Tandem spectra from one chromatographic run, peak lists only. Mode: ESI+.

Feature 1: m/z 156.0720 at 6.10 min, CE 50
```text
60.0565 100
63.0175 45
109.0636 40
138.0490 28
74.0966 25
130.0624 17
90.8601 13
105.9236 12
147.9938 12
```

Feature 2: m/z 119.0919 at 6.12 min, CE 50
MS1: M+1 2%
```text
119.0898 100
60.0762 13
59.0729 9
59.0685 6
58.0650 4
```

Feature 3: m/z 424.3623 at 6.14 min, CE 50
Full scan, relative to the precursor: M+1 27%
```text
355.0647 100
77.5071 91
64.5804 90
221.8207 88
98.2683 85
92.2128 83
```

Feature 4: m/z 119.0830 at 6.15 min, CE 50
```text
60.0762 100
59.0729 71
59.0685 45
58.0651 34
```

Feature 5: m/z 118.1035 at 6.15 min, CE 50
```text
59.0729 100
58.0650 40
```

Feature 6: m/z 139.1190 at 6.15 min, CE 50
```text
92.1102 100
98.0970 32
111.0919 26
121.0400 22
```

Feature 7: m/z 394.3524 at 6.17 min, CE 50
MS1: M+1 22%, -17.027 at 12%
```text
251.2841 100
335.8550 100
330.1030 97
382.4381 93
143.0569 90
284.9028 88
169.9713 86
106.0142 86
245.2071 86
349.2344 85
```

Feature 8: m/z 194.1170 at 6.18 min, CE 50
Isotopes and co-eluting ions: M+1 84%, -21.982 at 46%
```text
135.0441 100
194.1170 57
58.0652 23
107.0492 23
73.9441 8
```

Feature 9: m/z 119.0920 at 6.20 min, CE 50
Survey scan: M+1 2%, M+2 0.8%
```text
119.0897 100
60.0761 12
59.0728 9
59.0684 5
58.0650 4
60.0704 2
```

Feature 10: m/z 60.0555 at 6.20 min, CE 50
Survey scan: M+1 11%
```text
60.0555 100
43.0290 16
43.0178 15
42.0338 1
```

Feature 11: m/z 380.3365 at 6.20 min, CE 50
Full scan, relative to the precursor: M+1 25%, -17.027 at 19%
```text
152.3434 100
87.7078 94
66.8646 92
124.0646 83
```

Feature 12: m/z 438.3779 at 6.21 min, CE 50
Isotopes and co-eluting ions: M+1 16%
```text
89.0597 100
361.0376 76
101.9121 74
63.0239 62
```

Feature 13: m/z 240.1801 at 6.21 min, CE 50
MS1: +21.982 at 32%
```text
58.0651 100
52.3846 77
96.6681 68
112.3212 68
73.0271 67
89.0605 67
165.5293 63
172.4631 63
85.6360 56
```

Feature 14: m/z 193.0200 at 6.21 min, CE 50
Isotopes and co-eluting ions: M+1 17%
```text
193.0211 100
119.9916 32
66.5525 19
64.1825 19
76.8227 19
76.0358 18
```

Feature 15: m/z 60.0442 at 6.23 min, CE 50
```text
60.0443 100
43.0290 62
43.0178 32
```

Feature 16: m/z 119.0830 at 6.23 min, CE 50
```text
60.0762 100
59.0729 84
59.0685 50
58.0651 40
60.0699 13
46.9918 6
```

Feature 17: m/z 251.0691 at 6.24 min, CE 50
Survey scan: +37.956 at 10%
```text
59.0491 100
251.0679 93
60.6330 47
104.8358 45
```

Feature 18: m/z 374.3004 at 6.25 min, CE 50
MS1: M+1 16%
```text
55.8171 100
197.2009 97
117.5501 95
100.6007 88
52.6072 88
105.4174 83
58.7360 79
109.0161 75
```

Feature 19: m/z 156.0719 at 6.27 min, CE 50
```text
60.0565 100
63.0173 64
109.0632 52
138.0485 30
107.0653 13
91.0395 10
156.0728 8
77.0276 6
78.0671 5
89.0549 3
```

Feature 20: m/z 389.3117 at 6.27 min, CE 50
```text
60.0557 100
58.0236 63
124.5076 63
59.4191 63
120.7664 57
140.3752 57
```

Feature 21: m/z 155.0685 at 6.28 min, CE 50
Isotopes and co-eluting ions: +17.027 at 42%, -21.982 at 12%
```text
59.0532 100
63.0173 81
71.9185 44
59.0595 44
```

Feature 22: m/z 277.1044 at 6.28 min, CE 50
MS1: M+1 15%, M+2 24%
```text
114.8565 100
```

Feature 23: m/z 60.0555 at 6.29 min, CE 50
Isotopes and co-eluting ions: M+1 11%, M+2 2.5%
```text
60.0555 100
43.0290 19
43.0178 7
42.0337 1
```

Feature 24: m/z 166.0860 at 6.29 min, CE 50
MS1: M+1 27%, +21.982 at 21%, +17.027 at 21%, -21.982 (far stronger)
```text
120.0811 100
90.2269 35
66.6810 34
143.6194 33
46.3768 32
43.7042 30
115.9007 29
```

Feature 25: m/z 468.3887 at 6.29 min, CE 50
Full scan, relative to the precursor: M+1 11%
```text
130.5226 100
148.5535 99
223.2561 99
98.0635 95
378.9127 92
59.2364 92
140.7585 90
```

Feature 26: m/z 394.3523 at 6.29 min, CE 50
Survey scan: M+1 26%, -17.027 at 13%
```text
89.0595 100
348.6856 89
89.9061 86
72.0099 81
```

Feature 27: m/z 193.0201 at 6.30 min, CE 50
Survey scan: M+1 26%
```text
193.0208 100
86.2520 30
54.8470 29
45.9630 26
```

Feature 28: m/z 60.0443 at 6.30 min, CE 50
```text
60.0444 100
43.0290 76
43.0178 37
```

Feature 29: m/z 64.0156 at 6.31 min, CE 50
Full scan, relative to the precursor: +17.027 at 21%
```text
48.2830 100
40.9371 99
61.0493 99
58.2853 99
61.5624 97
51.0679 97
48.3462 95
49.6244 94
54.9684 93
40.2403 92
```

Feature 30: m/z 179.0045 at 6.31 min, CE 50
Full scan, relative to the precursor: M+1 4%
```text
179.0050 100
119.9914 92
104.9683 19
136.9947 8
```

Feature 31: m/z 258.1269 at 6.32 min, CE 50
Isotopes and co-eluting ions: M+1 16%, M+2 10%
```text
141.0489 100
102.8504 61
115.6495 57
58.9133 57
```

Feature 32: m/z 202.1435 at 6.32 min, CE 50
```text
58.0652 100
202.1442 81
167.4525 63
64.7016 62
147.4785 62
149.3923 61
87.8755 57
98.7060 56
51.4956 52
47.1409 50
```

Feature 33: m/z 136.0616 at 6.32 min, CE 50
```text
136.0620 100
107.8856 11
```

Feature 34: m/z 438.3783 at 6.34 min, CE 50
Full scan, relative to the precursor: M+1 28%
```text
346.1827 100
390.8145 99
166.6217 94
123.1887 93
```

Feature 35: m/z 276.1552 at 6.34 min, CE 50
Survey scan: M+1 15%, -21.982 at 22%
```text
94.5072 100
70.4268 97
52.3462 91
93.2461 88
135.3930 88
```

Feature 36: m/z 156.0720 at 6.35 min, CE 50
```text
60.0565 100
63.0173 65
109.0632 58
138.0485 32
107.0656 16
77.0276 11
91.0399 10
156.0720 8
78.0671 5
104.0948 3
```

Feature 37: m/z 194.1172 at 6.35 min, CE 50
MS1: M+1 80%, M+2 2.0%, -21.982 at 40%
```text
135.0440 100
194.1171 57
58.0652 29
107.0497 29
158.0975 10
```

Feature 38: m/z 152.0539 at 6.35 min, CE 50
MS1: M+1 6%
```text
56.0496 100
63.0065 67
63.2577 44
70.6035 35
```

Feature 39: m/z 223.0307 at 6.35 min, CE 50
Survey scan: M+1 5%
```text
163.0099 100
223.0312 92
133.0673 26
161.1898 23
90.8759 23
```

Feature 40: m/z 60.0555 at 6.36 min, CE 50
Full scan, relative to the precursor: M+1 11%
```text
60.0555 100
43.0178 21
43.0290 17
42.0338 2
54.0752 1
```

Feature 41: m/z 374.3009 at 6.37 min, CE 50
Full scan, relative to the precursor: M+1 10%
```text
102.2061 100
74.5452 83
89.0526 79
```

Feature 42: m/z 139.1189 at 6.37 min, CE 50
```text
139.1228 100
92.1101 26
98.0965 7
95.0688 7
99.0330 6
```

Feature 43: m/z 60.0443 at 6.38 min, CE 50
```text
60.0443 100
43.0178 34
43.0290 17
42.0337 2
```

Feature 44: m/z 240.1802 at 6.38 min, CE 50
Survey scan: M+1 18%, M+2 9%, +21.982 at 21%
```text
58.0652 100
53.9716 68
122.7993 62
73.8702 60
57.1211 59
62.8172 58
208.4261 57
115.5763 55
```

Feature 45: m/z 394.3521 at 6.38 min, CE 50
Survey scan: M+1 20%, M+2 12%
```text
84.1078 100
351.3910 96
166.0169 90
379.8682 85
```

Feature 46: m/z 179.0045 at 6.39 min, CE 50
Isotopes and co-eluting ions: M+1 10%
```text
179.0051 100
119.9920 78
94.0966 32
134.9399 27
```

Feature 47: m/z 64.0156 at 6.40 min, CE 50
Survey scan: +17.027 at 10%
```text
48.0545 100
```

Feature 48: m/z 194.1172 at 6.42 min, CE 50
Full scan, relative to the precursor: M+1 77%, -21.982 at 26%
```text
135.0440 100
194.1178 47
58.0650 34
107.0495 29
91.0841 7
```

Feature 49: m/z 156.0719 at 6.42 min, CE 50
```text
60.0566 100
109.0637 48
63.0172 46
111.0924 41
138.0485 35
```

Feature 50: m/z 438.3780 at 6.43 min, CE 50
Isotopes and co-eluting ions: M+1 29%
```text
89.0596 100
51.2684 78
50.5822 73
76.9038 65
```

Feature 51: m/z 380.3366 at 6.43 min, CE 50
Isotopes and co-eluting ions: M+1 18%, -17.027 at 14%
```text
51.6681 100
75.5807 97
239.1149 94
93.1816 93
94.0936 87
```

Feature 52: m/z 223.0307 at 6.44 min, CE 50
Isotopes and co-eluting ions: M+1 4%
```text
163.0097 100
223.0301 69
188.7819 18
119.9918 17
69.0997 14
```

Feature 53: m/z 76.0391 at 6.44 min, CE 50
```text
76.0394 100
44.9908 51
```

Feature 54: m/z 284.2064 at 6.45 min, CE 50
```text
112.3786 100
182.6483 90
151.5711 88
84.6227 84
78.2544 83
124.8891 79
```

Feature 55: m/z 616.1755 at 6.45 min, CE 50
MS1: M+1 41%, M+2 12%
```text
557.1628 100
616.1774 95
498.1505 88
497.1407 55
483.1341 13
71.9556 9
75.0387 9
235.0401 8
```

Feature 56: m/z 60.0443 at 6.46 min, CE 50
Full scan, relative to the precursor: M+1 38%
```text
60.0443 100
43.0178 37
42.0338 3
45.0573 1
```

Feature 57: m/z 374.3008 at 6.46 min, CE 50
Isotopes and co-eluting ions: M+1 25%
```text
58.3535 100
276.0056 90
95.5646 89
98.5755 89
139.6946 86
52.0885 86
175.4598 85
52.9935 81
75.6981 80
```

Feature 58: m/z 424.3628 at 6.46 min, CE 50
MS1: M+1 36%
```text
168.8026 100
135.1778 94
386.1656 91
50.9906 80
```

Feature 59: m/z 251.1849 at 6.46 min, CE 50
```text
223.0744 100
152.0377 73
179.0490 61
70.0652 58
180.0316 40
120.0134 26
```

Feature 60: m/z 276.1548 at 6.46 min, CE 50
```text
162.2142 100
118.6955 97
105.5534 96
54.6445 88
83.7870 70
```

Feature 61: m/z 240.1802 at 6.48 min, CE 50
```text
216.2711 100
133.1783 96
56.0015 94
223.7528 91
```

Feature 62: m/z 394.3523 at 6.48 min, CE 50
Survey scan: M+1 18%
```text
55.8634 100
79.2400 95
54.1848 93
```

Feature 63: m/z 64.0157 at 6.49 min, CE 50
```text
50.3200 100
44.2527 97
42.4317 94
```

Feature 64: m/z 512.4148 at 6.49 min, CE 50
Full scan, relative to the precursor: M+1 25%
```text
63.0810 100
296.0862 98
100.9078 93
60.0714 90
```

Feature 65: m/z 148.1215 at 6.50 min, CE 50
```text
148.1229 100
89.0484 74
60.0808 49
88.0476 37
143.8623 17
```

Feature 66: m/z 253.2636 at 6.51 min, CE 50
```text
253.2645 100
193.9067 32
156.0324 32
93.1111 29
249.0793 29
```

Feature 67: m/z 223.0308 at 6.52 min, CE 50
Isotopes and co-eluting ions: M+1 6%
```text
163.0101 100
223.0302 84
119.9920 30
191.0039 11
```

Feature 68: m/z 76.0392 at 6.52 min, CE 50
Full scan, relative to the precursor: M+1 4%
```text
76.0394 100
76.0940 90
```

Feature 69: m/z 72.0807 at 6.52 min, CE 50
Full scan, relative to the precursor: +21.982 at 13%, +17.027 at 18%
```text
72.0807 100
55.0542 26
```

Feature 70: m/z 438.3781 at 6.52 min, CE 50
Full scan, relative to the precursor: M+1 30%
```text
133.0868 100
378.8323 98
96.3237 90
418.1988 90
```

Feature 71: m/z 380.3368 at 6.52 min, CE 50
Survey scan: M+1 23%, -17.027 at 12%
```text
61.2695 100
55.7863 97
173.0897 97
76.7856 91
90.5978 91
54.7492 88
```

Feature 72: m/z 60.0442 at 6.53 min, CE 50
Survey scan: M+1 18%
```text
60.0443 100
43.0178 38
42.0337 2
44.9326 1
```

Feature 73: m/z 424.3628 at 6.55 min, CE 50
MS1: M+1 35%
```text
308.0615 100
52.9825 97
74.8023 92
63.0984 92
94.5369 90
58.9850 88
```

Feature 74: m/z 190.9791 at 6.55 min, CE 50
```text
181.5575 100
187.8273 76
```

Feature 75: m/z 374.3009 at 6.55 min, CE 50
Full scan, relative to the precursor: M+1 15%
```text
324.1607 100
249.0921 88
105.0755 86
86.0178 79
```

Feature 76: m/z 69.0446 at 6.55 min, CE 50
```text
69.0446 100
64.6149 19
40.5127 19
52.1166 18
41.1228 17
40.0228 16
61.6117 15
```

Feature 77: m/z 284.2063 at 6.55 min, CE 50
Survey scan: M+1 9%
```text
79.9178 100
94.0601 99
85.9381 96
248.2411 91
```

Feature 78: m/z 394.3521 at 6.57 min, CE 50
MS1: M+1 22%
```text
277.4457 100
228.2785 96
108.2028 94
104.7452 91
```

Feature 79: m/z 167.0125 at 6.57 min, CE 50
```text
94.6674 100
52.9835 90
```

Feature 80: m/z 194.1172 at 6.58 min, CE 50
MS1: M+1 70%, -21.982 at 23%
```text
135.0440 100
194.1178 46
107.0493 26
58.0652 24
```

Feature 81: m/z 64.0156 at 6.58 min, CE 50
```text
48.8466 100
42.4288 91
54.1798 88
42.7274 85
```

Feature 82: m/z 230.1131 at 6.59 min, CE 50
```text
70.0651 100
142.0871 75
143.0892 62
58.0652 55
60.0811 55
71.0688 50
```

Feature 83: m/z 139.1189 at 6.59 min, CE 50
```text
139.1228 100
92.1104 15
111.0920 9
70.0653 7
98.0962 6
```

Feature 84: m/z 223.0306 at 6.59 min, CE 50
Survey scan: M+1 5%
```text
163.0101 100
223.0317 79
66.5349 24
56.3432 24
69.5051 23
66.8191 23
108.9811 22
106.7408 22
178.2541 21
```

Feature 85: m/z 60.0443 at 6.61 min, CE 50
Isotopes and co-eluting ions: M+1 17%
```text
60.0443 100
43.0178 39
42.0337 3
53.4868 1
42.9634 1
```

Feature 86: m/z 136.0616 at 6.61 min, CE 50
```text
136.0614 100
43.7066 9
```

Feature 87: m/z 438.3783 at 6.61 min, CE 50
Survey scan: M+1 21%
```text
179.1372 100
121.5005 86
277.9737 85
65.8704 83
201.8669 83
```

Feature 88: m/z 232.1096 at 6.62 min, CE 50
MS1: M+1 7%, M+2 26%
```text
232.1094 100
71.6914 10
52.7370 9
```

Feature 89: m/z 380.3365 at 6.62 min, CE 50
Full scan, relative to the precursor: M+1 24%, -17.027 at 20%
```text
99.7772 100
207.1861 90
163.2984 85
77.3662 85
```

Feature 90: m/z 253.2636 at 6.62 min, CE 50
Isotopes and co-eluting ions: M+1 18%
```text
253.2646 100
85.0757 27
175.0632 26
239.8995 25
```

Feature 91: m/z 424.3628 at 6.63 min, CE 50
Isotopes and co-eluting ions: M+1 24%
```text
115.5400 100
142.9903 96
238.3265 93
57.2527 86
236.2391 82
92.5101 81
66.3555 79
91.7249 74
```

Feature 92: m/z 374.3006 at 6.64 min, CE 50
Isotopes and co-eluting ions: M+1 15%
```text
60.3889 100
55.6733 99
172.0121 93
67.8612 85
146.3439 85
84.4302 84
```

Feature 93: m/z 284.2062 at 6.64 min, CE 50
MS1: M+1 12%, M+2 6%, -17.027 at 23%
```text
76.8233 100
77.1146 97
55.1738 85
62.1567 80
166.8020 78
```

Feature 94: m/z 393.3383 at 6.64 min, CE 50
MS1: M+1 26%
```text
322.2525 100
129.1171 25
204.2503 24
63.5169 23
97.4863 22
125.3872 21
```

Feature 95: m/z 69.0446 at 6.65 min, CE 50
```text
69.0446 100
47.4171 14
52.8327 13
```

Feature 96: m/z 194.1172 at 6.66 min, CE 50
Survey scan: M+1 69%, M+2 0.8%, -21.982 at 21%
```text
135.0440 100
194.1170 40
58.0649 37
107.0491 25
188.8415 6
```

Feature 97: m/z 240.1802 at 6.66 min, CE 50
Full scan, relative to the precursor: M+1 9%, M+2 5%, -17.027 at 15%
```text
78.5060 100
98.0582 96
67.0184 93
```

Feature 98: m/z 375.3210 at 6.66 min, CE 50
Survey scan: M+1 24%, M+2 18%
```text
54.6579 100
88.7420 99
```

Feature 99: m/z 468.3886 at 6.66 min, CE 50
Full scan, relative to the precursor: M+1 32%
```text
77.9870 100
124.7794 96
103.7416 94
89.0593 89
119.0003 82
129.2348 82
224.3757 79
163.6616 69
```

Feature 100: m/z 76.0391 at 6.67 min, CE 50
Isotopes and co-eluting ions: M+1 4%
```text
43.8390 100
```

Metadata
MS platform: Thermo Orbitrap Exploris 240
This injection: run type: pooled QC; material: Red blood cells; chromatography: HILIC; Atlantis Premier BEH Z-HILIC (100 x 2.1mm, 1.7um)
Data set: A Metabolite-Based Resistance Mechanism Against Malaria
